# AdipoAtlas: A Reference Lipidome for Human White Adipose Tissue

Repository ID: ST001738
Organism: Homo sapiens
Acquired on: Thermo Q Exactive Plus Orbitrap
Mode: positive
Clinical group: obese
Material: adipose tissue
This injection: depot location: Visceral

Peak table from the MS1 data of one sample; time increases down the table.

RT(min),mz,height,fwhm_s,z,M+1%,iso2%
1.00,187.058,5.4e5,11,-,-,-
1.00,257.099,5.3e5,9,-,-,-
1.00,116.144,5.3e5,6,-,-,-
1.01,270.155,2.1e6,11,-,-,-
1.01,209.102,1.5e6,12,-,-,-
1.01,171.063,1.0e6,9,-,-,-
1.01,416.249,9.6e5,9,-,-,-
1.01,138.091,8.7e5,10,-,-,-
1.01,301.126,7.9e5,8,-,-,-
1.01,121.040,7.4e5,7,-,-,-
1.01,411.234,6.7e5,9,-,-,-
1.01,304.696,6.4e5,9,-,-,-
1.01,323.170,6.3e5,10,-,-,-
1.01,212.089,5.6e5,9,-,-,-
1.01,364.225,5.6e5,6,-,-,-
1.01,168.123,2.7e6,11,-,-,-
1.01,179.965,2.0e6,8,-,-,-
1.01,245.100,1.2e6,7,-,-,-
1.01,240.144,1.1e6,11,-,-,-
1.01,212.149,1.1e6,10,-,-,-
1.01,270.978,1.1e6,5,-,-,-
1.01,170.190,1.0e6,8,-,-,-
1.01,200.089,1.0e6,8,-,-,-
1.01,183.101,1.0e6,4,-,-,-
1.01,201.073,9.4e5,8,-,-,-
1.01,171.169,5.9e5,9,-,-,-
1.01,342.212,5.4e5,11,-,-,-
1.01,230.211,5.3e5,6,-,-,-
1.02,485.358,1.1e6,7,-,-,-
1.02,358.201,9.7e5,9,-,-,-
1.02,460.275,6.6e5,10,-,-,-
1.02,258.110,5.6e5,9,-,-,-
1.03,149.129,5.3e6,9,1,7,-
1.03,243.183,3.6e6,9,2,31,-
1.03,135.003,1.7e6,7,-,-,-
1.03,265.204,1.6e6,8,-,-,-
1.03,372.223,1.4e6,9,-,-,-
1.03,130.159,7.1e5,12,-,-,-
1.03,349.214,6.6e5,9,-,-,-
1.03,249.157,6.6e5,8,-,-,-
1.03,196.118,5.9e5,9,-,-,-
1.04,264.196,8.7e5,9,-,-,-
1.05,284.175,7.0e5,10,-,-,-
1.05,212.118,6.1e5,9,-,-,-
1.05,529.400,5.5e5,8,-,-,-
1.05,220.935,5.0e5,6,-,-,-
1.06,252.157,6.3e5,10,-,-,-
1.06,265.705,5.7e5,8,-,-,-
1.07,209.138,1.3e6,9,-,-,-
1.07,129.102,1.1e6,15,-,-,-
1.07,181.963,8.5e5,8,-,-,-
1.07,254.090,8.0e5,10,-,-,-
1.07,214.948,7.1e5,8,-,-,-
1.07,122.097,7.0e5,12,-,-,-
1.07,194.118,6.3e5,10,-,-,-
1.08,340.259,1.5e6,12,-,-,-
1.08,157.084,1.2e6,11,-,-,-
1.08,214.095,5.1e5,9,-,-,-
1.08,348.210,2.8e6,11,-,-,-
1.08,223.118,2.6e6,10,-,-,-
1.08,152.071,2.4e6,12,-,-,-
1.08,357.214,1.3e6,5,2,35,-
1.08,358.187,1.3e6,12,1,23,-
1.08,178.107,1.2e6,10,-,-,-
1.08,247.180,9.0e5,10,-,-,-
1.08,130.086,7.8e5,12,-,-,-
1.08,240.111,7.8e5,5,-,-,-
1.08,218.139,7.7e5,15,-,-,-
1.09,227.175,5.5e6,12,1,15,-
1.09,225.110,3.4e6,11,1,10,-
1.09,430.244,2.9e6,6,1,23,-
1.09,215.125,2.1e6,10,-,-,-
1.09,172.097,1.6e6,9,-,-,-
1.09,179.091,1.4e6,10,-,-,-
1.09,217.121,1.3e6,8,-,-,-
1.09,246.124,1.3e6,11,-,-,-
1.09,223.094,1.0e6,11,-,-,-
1.09,117.055,8.7e5,10,-,-,-
1.09,232.108,8.0e5,11,-,-,-
1.09,224.128,7.9e5,16,-,-,-
1.09,380.169,7.8e5,12,-,-,-
1.09,237.110,6.5e5,11,-,-,-
1.09,206.139,5.8e5,13,-,-,-
1.09,241.105,5.7e5,12,-,-,-
1.09,197.078,5.3e5,10,-,-,-
1.09,713.421,5.0e5,4,-,-,-
1.10,296.170,1.9e6,10,1,14,-
1.10,116.071,1.6e6,11,-,-,-
1.10,325.171,1.5e6,11,1,22,-
1.10,195.088,1.3e6,10,-,-,-
1.11,204.113,1.4e6,9,-,-,-
1.11,211.094,1.2e6,12,-,-,-
1.11,253.105,1.1e6,11,-,-,-
1.11,240.150,8.9e5,14,-,-,-
1.11,158.081,6.4e5,9,-,-,-
1.11,107.071,6.2e5,16,-,-,-
1.11,181.084,5.8e5,10,-,-,-
1.12,275.212,2.8e6,12,1,19,-
1.12,132.048,2.6e6,9,-,-,-
1.12,216.067,2.0e6,11,-,-,-
1.12,267.996,1.7e6,11,-,-,-
1.12,295.151,6.3e5,10,-,-,-
1.12,271.115,5.4e5,11,-,-,-
1.13,312.202,2.7e6,9,-,-,-
1.13,193.144,2.2e6,8,-,-,-
1.13,194.085,2.2e6,9,-,-,-
1.13,269.136,1.5e6,9,1,17,-
1.13,283.151,1.4e6,9,-,-,-
1.13,273.167,8.0e5,6,-,-,-
1.13,255.120,7.4e5,12,-,-,-
1.13,295.175,7.0e5,7,-,-,-
1.13,356.228,6.6e5,8,-,-,-
1.13,186.112,5.1e5,11,-,-,-
1.13,281.136,5.1e5,11,-,-,-
1.13,162.076,5.0e5,9,-,-,-
1.14,141.091,1.4e6,11,-,-,-
1.14,229.143,1.1e6,9,-,-,-
1.14,251.125,8.8e5,9,-,-,-
1.14,112.087,8.0e5,9,-,-,-
1.14,269.995,7.6e5,11,-,-,-
1.14,267.120,7.5e5,12,-,-,-
1.14,217.107,7.3e5,10,-,-,-
1.14,173.049,6.8e5,9,-,-,-
1.14,188.092,6.5e5,10,-,-,-
1.14,302.979,6.2e5,7,-,-,-
1.14,201.112,5.6e5,9,-,-,-
1.14,239.125,5.0e5,10,-,-,-
1.14,253.141,5.5e5,8,-,-,-
1.14,142.086,5.4e5,9,-,-,-
1.14,255.207,5.2e5,9,-,-,-
1.14,265.141,5.1e5,10,-,-,-
1.15,167.107,1.9e6,14,1,14,-
1.15,267.156,1.9e6,9,1,16,-
1.15,211.133,1.5e6,6,1,22,-
1.15,221.074,1.1e6,10,-,-,-
1.15,246.170,7.8e5,11,-,-,-
1.15,115.076,6.9e5,13,-,-,-
1.15,309.167,5.6e5,9,-,-,-
1.15,235.154,5.5e5,12,-,-,-
1.16,169.086,1.1e6,15,-,-,-
1.16,137.096,1.0e6,13,-,-,-
1.16,197.117,1.0e6,13,-,-,-
1.16,139.075,9.8e5,12,-,-,-
1.16,172.133,8.2e5,12,-,-,-
1.16,209.074,8.1e5,8,-,-,-
1.16,157.086,6.7e5,14,-,-,-
1.16,209.115,5.4e5,11,-,-,-
1.16,212.165,5.2e5,19,-,-,-
1.17,251.185,3.2e6,9,1,13,-
1.17,118.065,2.2e6,61,-,-,-
1.17,123.081,1.8e6,16,-,-,-
1.17,155.107,1.3e6,13,-,-,-
1.17,149.071,1.3e6,9,-,-,-
1.17,229.141,9.7e5,12,1,21,-
1.17,227.128,9.0e5,9,-,-,-
1.17,214.095,7.7e5,8,-,-,-
1.17,121.101,7.4e5,22,-,-,-
1.17,207.099,5.7e5,11,-,-,-
1.17,218.211,5.5e5,9,-,-,-
1.18,211.133,1.6e6,9,1,21,-
1.18,109.102,1.5e6,12,-,-,-
1.18,205.083,1.4e6,11,-,-,-
1.18,171.102,1.4e6,11,-,-,-
1.18,199.133,6.1e5,15,-,-,-
1.18,143.107,5.4e5,12,-,-,-
1.19,183.102,4.2e6,13,-,-,-
1.19,391.010,3.8e6,9,1,16,44
1.19,209.154,1.6e6,12,1,16,-
1.19,149.060,1.5e6,10,-,-,-
1.19,111.081,1.4e6,12,-,-,-
1.19,185.117,1.4e6,25,-,-,-
1.19,153.091,1.2e6,11,-,-,-
1.19,169.122,9.4e5,22,-,-,-
1.19,225.160,9.2e5,11,-,-,-
1.19,214.084,9.0e5,6,-,-,-
1.19,151.112,8.5e5,24,-,-,-
1.19,233.078,8.1e5,11,-,-,-
1.19,125.096,8.0e5,15,-,-,-
1.19,207.138,7.0e5,16,-,-,-
1.19,193.122,6.8e5,10,-,-,-
1.19,244.154,6.7e5,12,-,-,-
1.19,213.112,6.6e5,12,-,-,-
1.19,107.086,6.3e5,14,-,-,-
1.19,223.090,6.0e5,8,-,-,-
1.19,211.144,5.5e5,8,-,-,-
1.19,180.067,5.4e5,8,-,-,-
1.19,247.154,5.3e5,9,-,-,-
1.20,181.122,8.6e5,14,-,-,-
1.20,123.117,6.7e5,15,-,-,-
1.20,127.112,6.7e5,11,-,-,-
1.20,209.117,6.6e5,13,-,-,-
1.20,159.030,6.4e5,43,-,-,-
1.20,179.107,5.6e5,13,-,-,-
1.20,109.065,5.3e5,13,-,-,-
1.20,228.168,5.1e5,9,-,-,-
1.20,202.144,5.1e5,11,-,-,-
1.21,214.084,7.9e5,13,-,-,-
1.21,211.097,7.3e5,10,-,-,-
1.21,173.107,3.1e6,9,1,12,-
1.21,238.178,1.3e6,10,-,-,-
1.21,101.080,6.2e5,116,-,-,-
1.22,227.164,3.3e6,10,-,-,-
1.22,225.148,1.1e6,12,1,14,-
1.22,251.164,6.6e5,11,-,-,-
1.22,237.149,5.0e5,15,-,-,-
1.23,179.064,4.7e6,10,-,-,-
1.23,230.175,6.4e5,13,-,-,-
1.23,309.227,5.7e5,10,-,-,-
1.25,216.085,5.6e6,39,-,-,-
1.25,200.165,9.3e5,12,1,16,-
1.26,211.054,3.3e6,10,-,-,-
1.26,195.138,7.6e5,22,-,-,-
1.26,198.149,6.5e5,9,-,-,-
1.26,183.138,5.1e5,21,-,-,-
1.27,291.236,2.4e6,11,1,19,-
1.27,232.154,7.1e5,12,-,-,-
1.27,200.128,2.4e6,10,-,-,-
1.27,121.065,1.1e6,11,-,-,-
1.28,216.196,4.1e6,9,1,13,-
1.28,187.065,1.8e6,12,-,-,-
1.28,171.149,1.4e6,11,1,9,-
1.28,213.148,6.0e5,21,-,-,-
1.29,133.086,2.4e6,8,1,7,-
1.29,179.027,9.9e5,15,-,-,-
1.29,165.102,9.5e5,10,-,-,-
1.29,214.095,8.7e5,13,-,-,-
1.30,145.122,1.8e6,7,1,8,-
1.31,252.217,2.8e6,7,1,14,-
1.31,266.173,1.7e6,10,1,14,-
1.31,326.085,1.7e6,9,1,22,38
1.31,227.128,9.2e5,19,-,-,-
1.33,219.174,1.6e6,14,1,17,-
1.33,289.248,1.3e6,8,1,19,-
1.33,328.017,5.6e5,8,-,-,-
1.34,214.085,7.4e5,13,-,-,-
1.34,334.238,5.7e5,11,-,-,-
1.35,225.069,5.8e6,10,1,11,5
1.35,306.243,8.6e5,15,1,22,-
1.38,194.067,4.7e6,11,1,10,10
1.38,116.053,2.5e6,10,-,-,-
1.38,164.040,1.7e6,7,1,11,-
1.38,133.101,5.2e5,26,-,-,-
1.39,267.001,1.2e6,21,1,15,50
1.41,236.162,2.6e6,12,1,14,-
1.41,259.238,1.1e6,11,1,19,-
1.41,277.128,6.8e5,15,1,17,-
1.42,471.073,1.5e6,9,1,23,56
1.42,139.112,6.8e5,25,-,-,-
1.43,146.980,3.8e6,11,-,-,-
1.43,295.217,2.4e6,18,1,24,-
1.43,197.154,7.7e5,15,-,-,-
1.43,179.143,6.5e5,12,-,-,-
1.43,252.136,5.7e5,10,-,-,-
1.43,256.046,5.4e5,10,-,-,-
1.43,342.033,5.2e5,10,-,-,-
1.44,239.085,3.8e6,10,1,13,5
1.44,197.038,1.7e6,10,1,10,6
1.44,310.026,9.9e5,22,-,-,-
1.44,246.243,6.1e5,11,1,17,-
1.46,213.019,5.2e5,9,-,-,-
1.46,214.084,7.1e5,5,-,-,-
1.48,251.161,7.8e5,11,-,-,-
1.49,282.206,7.4e5,18,-,-,-
1.50,261.110,7.8e5,13,-,-,-
1.51,239.128,1.9e6,14,-,-,-
1.51,441.788,1.3e6,16,2,52,-
1.52,308.028,2.2e6,21,1,15,-
1.52,294.861,5.6e5,10,3,56,-
1.53,193.159,2.6e6,18,-,-,-
1.53,163.075,2.2e6,13,-,-,-
1.55,125.986,1.4e6,30,-,-,-
1.58,199.189,1.3e6,52,-,-,-
1.59,149.023,2.2e6,11,1,9,-
1.59,175.148,1.3e6,18,-,-,-
1.60,100.076,5.2e6,4,-,-,-
1.60,299.121,2.3e6,13,1,21,5
1.60,219.095,1.1e6,12,1,16,-
1.61,268.188,8.8e5,16,-,-,-
1.62,211.169,2.7e6,17,-,-,-
1.62,251.181,1.8e6,17,1,7,-
1.62,229.180,5.2e5,16,-,-,-
1.64,149.023,1.9e6,6,-,-,-
1.66,118.065,2.2e6,4,-,-,-
1.67,141.000,3.1e6,74,-,-,-
1.67,103.956,1.2e6,65,-,-,-
1.67,246.170,5.6e5,15,1,19,-
1.68,266.152,2.7e6,18,1,14,7
1.69,274.257,9.6e5,16,1,9,-
1.70,118.065,2.3e6,4,-,-,-
1.70,214.084,8.1e5,10,-,-,-
1.71,216.085,5.2e6,13,-,-,-
1.71,229.143,5.1e5,12,1,15,-
1.72,100.076,5.5e6,12,-,-,-
1.73,102.092,2.2e6,23,-,-,-
1.74,271.063,5.1e5,12,-,-,-
1.77,146.980,4.3e6,99,-,-,-
1.77,137.046,7.1e5,14,-,-,-
1.78,235.190,1.6e6,11,-,-,-
1.78,252.217,6.8e5,11,-,-,-
1.79,355.213,9.7e5,14,-,-,-
1.80,118.065,2.1e6,9,-,-,-
1.83,199.189,1.5e6,22,-,-,-
1.84,158.154,8.0e5,408,-,-,-
1.84,263.081,1.2e6,14,-,-,-
1.90,216.085,4.6e6,8,-,-,-
1.90,214.084,7.2e5,7,-,-,-
1.91,225.196,2.3e6,11,1,16,-
1.91,102.092,2.1e6,4,-,-,-
1.91,196.170,8.3e5,21,1,14,-
1.92,125.986,1.5e6,25,-,-,-
1.94,295.231,2.6e6,4,-,-,-
1.95,226.123,2.8e6,13,1,17,-
1.95,149.023,1.4e6,35,-,-,-
1.97,167.013,9.9e5,285,-,-,-
1.97,255.156,2.0e6,12,-,-,-
1.97,102.092,1.8e6,3,-,-,-
1.97,177.055,1.1e6,24,-,-,-
1.98,121.966,7.1e5,60,-,-,-
2.01,102.092,1.8e6,4,-,-,-
2.01,278.232,6.5e5,11,-,-,-
2.01,240.051,5.6e5,13,1,14,-
2.03,199.189,1.3e6,4,-,-,-
2.04,216.085,4.4e6,2,-,-,-
2.04,384.772,8.2e5,31,1,16,-
2.04,214.084,5.8e5,6,-,-,-
2.04,233.175,4.7e6,12,1,14,-
2.04,322.259,3.1e6,14,-,-,-
2.04,249.206,1.3e6,12,1,15,-
2.04,299.183,1.2e6,14,-,-,-
2.04,418.243,9.8e5,17,1,26,-
2.04,249.185,6.8e5,21,-,-,-
2.07,199.189,1.3e6,3,-,-,-
2.07,323.262,5.5e5,13,-,-,-
2.08,100.076,5.7e6,19,-,-,-
2.08,119.086,9.3e5,3,-,-,-
2.08,372.066,6.9e5,14,1,14,-
2.09,216.085,4.5e6,3,-,-,-
2.10,141.000,2.8e6,11,-,-,-
2.11,251.000,8.6e5,14,-,-,-
2.12,327.008,5.8e6,15,1,12,92
2.12,331.002,1.7e6,15,1,10,14
2.12,374.063,7.4e5,13,-,-,-
2.12,252.997,5.2e5,13,-,-,-
2.13,118.065,2.2e6,20,-,-,-
2.13,119.086,1.6e6,3,-,-,-
2.17,100.076,5.2e6,3,-,-,-
2.17,343.295,1.2e6,11,1,23,-
2.18,365.277,5.6e5,10,1,22,-
2.19,339.154,7.6e5,13,1,20,-
2.19,135.080,7.2e5,7,-,-,-
2.21,286.201,5.0e5,15,1,18,-
2.22,119.086,3.6e6,5,-,-,-
2.23,135.080,9.2e5,3,-,-,-
2.26,216.085,4.9e6,10,-,-,-
2.26,141.000,2.9e6,7,-,-,-
2.26,172.170,9.4e5,11,-,-,-
2.26,214.084,8.9e5,6,-,-,-
2.29,118.065,2.1e6,5,-,-,-
2.29,274.274,1.7e6,13,1,18,-
2.30,419.240,5.0e5,15,-,-,-
2.31,100.076,5.6e6,5,-,-,-
2.31,120.089,6.6e5,3,-,-,-
2.33,170.056,5.0e5,13,-,-,-
2.34,214.084,7.2e5,11,-,-,-
2.35,250.119,5.5e6,13,1,13,-
2.35,118.065,2.0e6,4,-,-,-
2.40,125.986,1.6e6,30,-,-,-
2.42,199.189,1.4e6,20,-,-,-
2.42,437.193,3.3e6,14,1,26,5
2.42,281.138,2.6e6,15,1,17,-
2.42,135.080,1.8e6,15,1,10,-
2.42,149.060,1.4e6,8,-,-,-
2.43,453.167,1.9e6,13,1,26,8
2.45,214.084,7.5e5,9,-,-,-
2.46,397.201,5.9e5,15,-,-,-
2.46,107.086,5.6e5,18,1,13,-
2.48,256.227,1.8e6,18,1,16,-
2.48,216.085,5.3e6,13,-,-,-
2.48,118.065,2.2e6,36,-,-,-
2.49,214.095,9.3e5,23,-,-,-
2.51,227.200,6.9e5,16,-,-,-
2.51,278.209,5.3e5,18,-,-,-
2.53,149.060,2.2e6,9,-,-,-
2.53,315.123,1.2e6,14,1,21,-
2.55,332.149,9.0e5,13,1,25,-
2.56,312.159,1.7e6,20,1,22,-
2.56,245.111,1.2e6,12,1,20,-
2.58,214.084,6.7e5,9,-,-,-
2.63,100.076,5.6e6,4,-,-,-
2.67,219.174,8.0e5,19,-,-,-
2.67,100.076,5.4e6,9,-,-,-
2.70,209.190,1.4e6,15,-,-,-
2.70,153.127,7.7e5,16,-,-,-
2.70,214.084,6.5e5,8,-,-,-
2.71,446.275,1.5e6,13,-,-,-
2.71,237.185,7.6e5,39,1,16,-
2.74,358.201,4.7e6,13,1,23,3
2.74,386.232,6.6e5,15,1,32,-
2.74,251.201,5.1e5,14,-,-,-
2.74,379.131,1.3e6,15,1,20,9
